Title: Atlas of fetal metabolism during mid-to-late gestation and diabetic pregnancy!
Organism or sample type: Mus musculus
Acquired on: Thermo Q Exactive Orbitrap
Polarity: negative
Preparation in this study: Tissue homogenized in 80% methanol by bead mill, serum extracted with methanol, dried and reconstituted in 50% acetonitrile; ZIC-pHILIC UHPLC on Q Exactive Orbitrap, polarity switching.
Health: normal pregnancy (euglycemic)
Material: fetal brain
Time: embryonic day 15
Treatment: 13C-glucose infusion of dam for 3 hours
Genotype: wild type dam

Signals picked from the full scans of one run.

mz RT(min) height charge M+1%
258.061 12.50 2.2e4 - -
729.056 12.50 2.1e4 - -
441.969 12.50 2.0e4 - -
441.983 12.50 1.8e4 - -
170.081 12.50 1.8e4 - -
512.106 12.50 1.6e4 - -
80.266 12.50 1.4e4 - -
320.121 12.56 2.1e5 - -
320.006 12.56 1.1e5 - -
320.098 12.56 1.0e5 - -
320.019 12.56 7.3e4 - -
358.008 12.56 7.2e4 - -
701.063 12.56 6.3e4 1 33
302.106 12.56 4.3e4 - -
302.193 12.56 4.2e4 - -
182.979 12.56 4.0e4 - -
501.016 12.56 3.6e4 - -
535.994 12.56 3.3e4 - -
504.114 12.56 3.2e4 - -
321.220 12.56 2.7e4 - -
107.521 12.56 2.3e4 - -
489.138 12.56 2.0e4 - -
89.041 12.56 1.9e4 - -
261.149 12.56 1.8e4 - -
478.004 12.56 1.7e4 - -
441.023 12.56 1.7e4 - -
302.124 12.56 1.7e4 - -
160.024 12.56 1.6e4 - -
441.997 12.56 1.5e4 - -
805.050 12.56 1.4e4 - -
184.943 12.56 1.3e4 - -
94.992 12.61 1.4e5 - -
707.077 12.61 7.1e4 - -
440.007 12.61 6.4e4 - -
306.166 12.61 5.4e4 - -
553.131 12.61 4.8e4 - -
723.045 12.61 4.0e4 - -
244.166 12.61 3.8e4 - -
446.017 12.61 2.4e4 - -
226.953 12.61 2.2e4 - -
